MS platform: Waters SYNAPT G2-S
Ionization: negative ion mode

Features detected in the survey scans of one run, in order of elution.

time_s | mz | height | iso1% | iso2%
487 | 555.291 | 8.8e2 | - | -
487 | 541.270 | 5.7e2 | - | -
487 | 902.512 | 5.0e2 | - | -
487 | 297.132 | 4.9e2 | - | -
487 | 748.482 | 4.1e2 | - | -
487 | 900.560 | 4.0e2 | 47 | -
487 | 892.528 | 3.7e2 | - | -
487 | 815.549 | 3.5e2 | - | -
488 | 540.330 | 1.7e3 | - | -
488 | 177.059 | 5.4e2 | - | -
488 | 1034.450 | 4.8e2 | - | -
488 | 569.265 | 4.5e2 | - | -
488 | 355.124 | 4.4e2 | - | -
488 | 900.488 | 4.0e2 | - | -
489 | 340.213 | 3.1e3 | - | -
489 | 298.114 | 1.4e3 | - | -
489 | 163.034 | 1.2e3 | - | -
489 | 633.362 | 1.2e3 | - | -
489 | 612.327 | 8.3e2 | - | -
489 | 405.105 | 6.0e2 | - | -
489 | 473.092 | 5.3e2 | - | -
489 | 285.116 | 4.7e2 | - | -
489 | 419.010 | 3.8e2 | - | -
489 | 775.596 | 3.5e2 | - | -
490 | 391.285 | 3.2e3 | - | -
490 | 149.061 | 2.4e3 | - | -
490 | 637.294 | 1.4e3 | - | -
490 | 517.314 | 1.2e3 | - | -
490 | 459.272 | 1.2e3 | - | -
490 | 586.297 | 1.2e3 | - | -
490 | 445.184 | 1.1e3 | - | -
490 | 562.280 | 1.1e3 | - | -
490 | 249.152 | 9.1e2 | - | -
490 | 333.129 | 7.9e2 | - | -
490 | 498.263 | 7.2e2 | - | -
490 | 559.280 | 6.9e2 | - | -
490 | 848.542 | 5.9e2 | - | -
490 | 332.189 | 5.3e2 | - | -
490 | 614.337 | 5.2e2 | - | -
490 | 319.194 | 5.0e2 | - | -
490 | 864.567 | 4.6e2 | - | -
490 | 407.151 | 4.3e2 | - | -
491 | 609.225 | 2.5e3 | - | -
491 | 832.508 | 7.8e2 | - | -
491 | 774.503 | 4.1e2 | - | -
491 | 904.590 | 4.0e2 | - | -
491 | 568.361 | 3.8e2 | - | -
491 | 527.258 | 3.5e2 | - | -
491 | 232.926 | 3.4e2 | - | -
492 | 616.221 | 1.8e3 | - | -
492 | 967.468 | 6.3e2 | - | -
492 | 407.204 | 5.2e2 | - | -
492 | 618.221 | 4.7e2 | - | -
492 | 938.531 | 4.2e2 | - | -
493 | 480.308 | 8.5e2 | - | -
493 | 583.288 | 8.4e2 | - | -
493 | 397.221 | 6.1e2 | - | -
493 | 594.240 | 4.5e2 | - | -
493 | 533.291 | 4.1e2 | - | -
494 | 338.121 | 2.6e3 | - | -
494 | 291.163 | 1.3e3 | - | -
494 | 485.288 | 1.2e3 | - | -
494 | 351.074 | 8.0e2 | - | -
494 | 620.291 | 4.1e2 | - | -
494 | 536.292 | 3.5e2 | - | -
494 | 504.276 | 3.5e2 | - | -
496 | 509.256 | 8.4e2 | - | -
496 | 489.175 | 8.1e2 | - | -
496 | 295.137 | 4.9e2 | - | -
496 | 727.327 | 3.5e2 | - | -
497 | 471.260 | 3.4e3 | - | -
497 | 541.264 | 2.4e3 | 35 | -
497 | 347.289 | 2.2e3 | - | -
497 | 511.229 | 1.9e3 | - | -
497 | 255.160 | 1.9e3 | - | -
497 | 862.562 | 9.7e2 | - | -
497 | 926.559 | 8.1e2 | - | -
497 | 285.206 | 7.3e2 | - | -
497 | 540.161 | 4.1e2 | - | -
498 | 478.286 | 3.4e3 | - | -
498 | 496.277 | 3.1e3 | - | -
498 | 1196.794 | 2.8e3 | - | -
498 | 683.253 | 2.6e3 | 41 | -
498 | 495.260 | 2.6e3 | - | -
498 | 1193.865 | 2.6e3 | - | -
498 | 751.240 | 1.1e3 | - | -
498 | 385.171 | 7.6e2 | - | -
498 | 677.236 | 7.1e2 | - | -
498 | 986.520 | 6.8e2 | - | -
498 | 546.273 | 6.4e2 | - | -
498 | 641.192 | 5.6e2 | - | -
498 | 819.223 | 5.1e2 | - | -
499 | 476.276 | 1.2e3 | - | -
499 | 263.131 | 1.0e3 | - | -
499 | 777.532 | 5.3e2 | - | -
499 | 364.182 | 3.8e2 | - | -
500 | 586.296 | 2.2e3 | - | -
500 | 800.541 | 1.8e3 | - | -
500 | 377.198 | 1.3e3 | 28 | -
500 | 600.317 | 6.1e2 | - | -
500 | 628.829 | 4.9e2 | - | -
500 | 750.527 | 3.8e2 | - | -
500 | 399.181 | 3.7e2 | - | -
501 | 261.114 | 3.4e3 | - | -
501 | 497.292 | 2.3e3 | - | -
501 | 613.332 | 2.0e3 | 37 | -
501 | 473.180 | 1.7e3 | - | -
501 | 498.295 | 1.5e3 | - | -
501 | 516.293 | 1.5e3 | - | -
501 | 564.329 | 9.9e2 | - | -
501 | 685.255 | 7.7e2 | - | -
501 | 213.150 | 4.5e2 | - | -
501 | 431.168 | 3.5e2 | - | -
501 | 925.511 | 3.5e2 | - | -
502 | 465.323 | 1.1e3 | - | -
502 | 435.204 | 9.6e2 | - | -
502 | 421.225 | 7.5e2 | - | -
502 | 865.498 | 5.9e2 | - | -
502 | 381.143 | 4.5e2 | - | -
502 | 185.575 | 4.1e2 | - | -
503 | 525.268 | 3.4e3 | - | -
503 | 950.579 | 3.3e3 | 38 | -
503 | 506.293 | 2.8e3 | - | -
503 | 487.341 | 2.5e3 | - | -
503 | 1181.806 | 2.2e3 | - | -
503 | 507.322 | 2.2e3 | - | -
503 | 539.158 | 2.0e3 | - | -
503 | 462.290 | 1.4e3 | - | -
503 | 793.544 | 1.3e3 | - | -
503 | 926.565 | 1.3e3 | - | -
503 | 341.188 | 8.6e2 | - | -
503 | 817.542 | 6.5e2 | - | -
503 | 448.215 | 5.1e2 | - | -
503 | 715.507 | 4.9e2 | - | -
503 | 534.283 | 3.8e2 | - | -
503 | 493.261 | 3.5e2 | - | -
503 | 735.474 | 3.4e2 | - | -
504 | 396.970 | 3.0e3 | - | -
504 | 667.258 | 2.9e3 | - | -
504 | 459.271 | 2.7e3 | - | -
504 | 871.551 | 1.4e3 | 64 | -
504 | 382.205 | 1.3e3 | 39 | -
504 | 449.325 | 1.2e3 | - | -
504 | 255.124 | 8.0e2 | - | -
504 | 319.193 | 5.5e2 | - | -
504 | 393.190 | 4.2e2 | - | -
505 | 418.972 | 2.0e3 | - | -
505 | 315.118 | 2.0e3 | - | -
505 | 317.176 | 1.9e3 | 22 | -
505 | 339.074 | 1.8e3 | - | -
505 | 149.061 | 1.7e3 | - | -
505 | 593.271 | 1.6e3 | 37 | -
505 | 528.109 | 1.0e3 | - | -
505 | 740.518 | 9.5e2 | - | -
505 | 535.288 | 9.0e2 | - | -
505 | 445.183 | 8.8e2 | - | -
505 | 193.086 | 8.1e2 | - | -
505 | 437.220 | 7.4e2 | - | -
505 | 447.238 | 7.4e2 | - | -
505 | 842.518 | 6.9e2 | - | -
505 | 351.181 | 4.5e2 | - | -
505 | 364.186 | 3.6e2 | - | -
507 | 358.205 | 1.7e3 | - | -
507 | 200.080 | 7.5e2 | - | -
507 | 844.533 | 4.4e2 | - | -
507 | 775.527 | 4.3e2 | - | -
508 | 174.956 | 2.8e3 | - | -
508 | 112.986 | 2.4e3 | - | -
508 | 628.330 | 1.3e3 | - | -
508 | 629.332 | 1.1e3 | - | -
508 | 316.947 | 7.8e2 | - | -
508 | 186.065 | 7.4e2 | - | -
508 | 279.614 | 6.9e2 | - | -
508 | 697.318 | 6.3e2 | - | -
508 | 596.316 | 4.5e2 | - | -
508 | 154.947 | 4.1e2 | - | -
508 | 884.530 | 4.0e2 | - | -
509 | 248.960 | 1.7e3 | - | -
509 | 283.138 | 6.7e2 | - | -
509 | 242.943 | 6.5e2 | - | -
509 | 522.323 | 5.3e2 | - | -
510 | 870.545 | 2.2e3 | - | -
510 | 832.500 | 1.6e3 | - | -
510 | 567.292 | 9.9e2 | - | -
510 | 502.287 | 6.1e2 | - | -
510 | 529.310 | 5.2e2 | - | -
510 | 489.257 | 4.1e2 | - | -
511 | 531.294 | 1.4e3 | - | -
511 | 966.468 | 1.3e3 | 77 | -
511 | 280.621 | 1.1e3 | - | -
511 | 986.530 | 8.1e2 | - | -
511 | 180.973 | 7.6e2 | - | -
511 | 938.529 | 5.7e2 | 63 | -
511 | 541.332 | 4.5e2 | - | -
511 | 868.559 | 3.8e2 | - | -
511 | 151.026 | 3.7e2 | - | -
512 | 236.106 | 2.6e3 | - | -
512 | 221.155 | 2.4e3 | - | -
512 | 361.163 | 2.4e3 | - | -
512 | 497.290 | 2.3e3 | 37 | -
512 | 699.334 | 1.3e3 | - | -
512 | 261.978 | 9.4e2 | - | -
512 | 294.181 | 7.2e2 | - | -
512 | 993.485 | 6.4e2 | - | -
512 | 926.580 | 4.9e2 | - | -
512 | 447.311 | 4.3e2 | - | -
512 | 868.531 | 3.7e2 | - | -
512 | 373.167 | 3.4e2 | - | -
513 | 860.534 | 1.0e3 | - | -
513 | 1034.455 | 6.5e2 | 62 | -
513 | 922.570 | 5.0e2 | - | -
513 | 625.355 | 4.7e2 | - | -
513 | 452.921 | 4.3e2 | - | -
514 | 918.544 | 2.7e3 | - | -
514 | 569.271 | 2.4e3 | 37 | -
514 | 263.168 | 1.9e3 | 20 | -
514 | 339.074 | 1.1e3 | - | -
514 | 274.884 | 8.9e2 | - | -
514 | 815.546 | 7.0e2 | - | -
514 | 375.145 | 6.9e2 | - | -
514 | 199.171 | 6.1e2 | - | -
514 | 794.559 | 5.0e2 | - | -
514 | 860.517 | 4.7e2 | - | -
514 | 373.136 | 4.4e2 | - | -
514 | 988.539 | 4.4e2 | - | -
514 | 820.471 | 4.4e2 | - | -
514 | 872.549 | 4.4e2 | - | -
514 | 847.478 | 4.0e2 | - | -
515 | 334.205 | 1.8e3 | - | -
515 | 902.510 | 8.3e2 | - | -
515 | 505.255 | 7.6e2 | - | -
515 | 944.553 | 7.3e2 | - | -
515 | 478.294 | 6.1e2 | - | -
515 | 288.619 | 5.9e2 | - | -
515 | 833.503 | 5.8e2 | - | -
515 | 529.315 | 5.1e2 | - | -
515 | 524.300 | 4.7e2 | - | -
515 | 259.083 | 4.1e2 | - | -
515 | 818.507 | 4.0e2 | - | -
516 | 449.326 | 1.5e3 | - | -
516 | 774.520 | 1.4e3 | - | -
516 | 529.256 | 1.3e3 | - | -
516 | 305.178 | 1.0e3 | - | -
516 | 946.572 | 8.7e2 | - | -
516 | 864.576 | 8.3e2 | - | -
516 | 968.477 | 4.9e2 | - | -
516 | 901.507 | 3.7e2 | - | -
518 | 311.222 | 3.4e3 | - | -
518 | 295.158 | 2.7e3 | 13 | -
518 | 307.194 | 1.9e3 | - | -
518 | 379.212 | 8.1e2 | - | -
518 | 951.568 | 6.4e2 | - | -
518 | 925.510 | 4.4e2 | - | -
518 | 776.596 | 4.3e2 | - | -
519 | 663.275 | 1.6e3 | - | -
519 | 494.292 | 1.2e3 | - | -
519 | 192.082 | 1.2e3 | - | -
519 | 230.090 | 7.8e2 | - | -
519 | 992.489 | 7.4e2 | - | -
519 | 620.599 | 5.9e2 | - | -
519 | 897.480 | 5.4e2 | - | -
520 | 755.261 | 3.0e3 | 45 | -
520 | 823.248 | 2.9e3 | 35 | -
520 | 907.424 | 2.2e3 | 55 | -
520 | 303.233 | 1.7e3 | 22 | -
520 | 487.343 | 1.3e3 | - | -
520 | 315.048 | 1.2e3 | - | -
520 | 827.191 | 1.1e3 | 53 | -
520 | 711.274 | 1.0e3 | - | -
520 | 891.237 | 9.5e2 | - | -
520 | 564.233 | 8.4e2 | - | -
520 | 662.329 | 8.1e2 | - | -
520 | 452.208 | 6.8e2 | - | -
520 | 513.285 | 6.5e2 | - | -
520 | 750.525 | 5.7e2 | - | -
520 | 241.011 | 5.4e2 | - | -
520 | 620.532 | 4.7e2 | - | -
520 | 377.162 | 4.5e2 | - | -
521 | 517.315 | 1.4e3 | - | -
521 | 405.065 | 1.2e3 | - | -
521 | 1070.706 | 9.9e2 | 65 | -
521 | 389.196 | 9.1e2 | - | -
521 | 96.960 | 7.2e2 | - | -
521 | 1022.703 | 6.1e2 | - | -
521 | 464.304 | 5.2e2 | - | -
521 | 819.499 | 4.1e2 | - | -
521 | 770.557 | 3.4e2 | - | -
522 | 387.286 | 2.2e3 | - | -
522 | 476.208 | 2.1e3 | - | -
522 | 481.256 | 1.2e3 | - | -
522 | 149.061 | 9.9e2 | - | -
522 | 629.334 | 7.9e2 | - | -
522 | 371.156 | 7.8e2 | - | -
522 | 540.273 | 6.6e2 | - | -
522 | 477.282 | 4.2e2 | - | -
523 | 513.278 | 1.7e3 | - | -
523 | 553.313 | 1.4e3 | - | -
523 | 433.213 | 8.9e2 | - | -
523 | 315.118 | 3.8e2 | - | -
523 | 601.324 | 3.7e2 | - | -
524 | 329.134 | 3.1e3 | 26 | -
524 | 612.329 | 1.3e3 | - | -
524 | 592.265 | 1.1e3 | - | -
524 | 541.268 | 9.3e2 | - | -
524 | 794.551 | 5.7e2 | - | -
524 | 938.532 | 5.4e2 | - | -
524 | 607.288 | 5.2e2 | - | -
524 | 904.426 | 4.8e2 | - | -
524 | 320.234 | 4.6e2 | - | -
524 | 868.528 | 3.9e2 | - | -
524 | 557.269 | 3.7e2 | - | -
524 | 866.576 | 3.7e2 | - | -
524 | 970.495 | 3.6e2 | - | -
525 | 339.184 | 2.6e3 | - | -
525 | 926.505 | 8.2e2 | - | -
525 | 962.530 | 6.2e2 | - | -
525 | 387.192 | 5.8e2 | - | -
525 | 635.280 | 5.7e2 | - | -
525 | 921.561 | 5.7e2 | - | -
525 | 844.525 | 4.4e2 | - | -
525 | 709.416 | 4.1e2 | - | -
525 | 566.250 | 4.1e2 | - | -
525 | 620.347 | 3.8e2 | - | -
526 | 403.209 | 3.1e3 | - | -
526 | 243.196 | 2.5e3 | - | -
526 | 365.139 | 1.6e3 | - | -
526 | 896.557 | 1.1e3 | - | -
526 | 183.012 | 9.1e2 | - | -
526 | 437.069 | 4.9e2 | - | -
526 | 429.191 | 4.2e2 | - | -
526 | 715.510 | 3.5e2 | - | -
527 | 233.155 | 1.7e3 | - | -
527 | 205.160 | 1.4e3 | - | -
527 | 572.335 | 8.0e2 | - | -
527 | 901.558 | 5.0e2 | - | -
529 | 503.279 | 2.2e3 | 26 | -
529 | 564.329 | 1.5e3 | - | -
529 | 365.196 | 1.1e3 | - | -
529 | 446.968 | 1.1e3 | - | -
529 | 841.532 | 6.3e2 | - | -
529 | 820.504 | 6.0e2 | - | -
529 | 750.538 | 5.8e2 | - | -
529 | 373.166 | 4.6e2 | - | -
529 | 838.549 | 4.1e2 | - | -
529 | 1035.458 | 3.4e2 | - | -
530 | 517.315 | 2.7e3 | - | -
530 | 919.546 | 1.4e3 | - | -
530 | 627.829 | 9.9e2 | - | -
530 | 699.333 | 9.9e2 | - | -
530 | 381.174 | 9.3e2 | - | -
530 | 688.546 | 7.4e2 | - | -
530 | 708.914 | 6.0e2 | - | -
530 | 819.508 | 6.0e2 | - | -
530 | 713.289 | 5.5e2 | - | -
530 | 730.318 | 4.7e2 | - | -
530 | 922.574 | 4.1e2 | - | -
530 | 667.303 | 3.5e2 | - | -
531 | 452.278 | 1.7e3 | 33 | -
531 | 383.210 | 1.5e3 | - | -
531 | 650.366 | 1.5e3 | - | -
531 | 814.521 | 8.7e2 | - | -
531 | 481.311 | 5.6e2 | - | -
531 | 160.936 | 4.4e2 | - | -
531 | 283.148 | 4.2e2 | - | -
532 | 449.326 | 1.7e3 | - | -
532 | 966.472 | 1.5e3 | 35 | -
532 | 951.518 | 1.2e3 | - | -
532 | 256.847 | 7.3e2 | - | -
532 | 497.292 | 7.0e2 | - | -
532 | 815.379 | 5.8e2 | - | -
532 | 552.307 | 5.5e2 | - | -
532 | 342.872 | 4.4e2 | - | -
532 | 520.265 | 4.3e2 | - | -
532 | 849.475 | 4.2e2 | - | -
532 | 730.536 | 4.0e2 | - | -
532 | 383.157 | 3.4e2 | - | -
532 | 906.543 | 3.4e2 | - | -
533 | 902.421 | 1.2e3 | - | -
533 | 836.539 | 1.0e3 | - | -
533 | 583.289 | 9.8e2 | - | -
533 | 427.236 | 8.7e2 | - | -
533 | 797.368 | 7.3e2 | - | -
533 | 313.157 | 7.2e2 | - | -
533 | 743.360 | 6.8e2 | - | -
533 | 114.934 | 6.5e2 | - | -
533 | 566.346 | 5.8e2 | - | -
533 | 903.515 | 4.6e2 | - | -
533 | 843.520 | 4.4e2 | - | -
533 | 1028.511 | 3.4e2 | - | -
534 | 689.290 | 2.8e3 | 30 | -
534 | 854.579 | 2.6e3 | - | -
534 | 258.085 | 2.5e3 | - | -
534 | 687.542 | 1.6e3 | - | -
534 | 748.566 | 1.3e3 | - | -
534 | 992.480 | 1.0e3 | - | -
534 | 363.164 | 9.3e2 | - | -
534 | 859.525 | 9.0e2 | - | -
534 | 990.475 | 7.8e2 | - | -
534 | 351.219 | 5.0e2 | - | -
534 | 477.280 | 4.5e2 | - | -
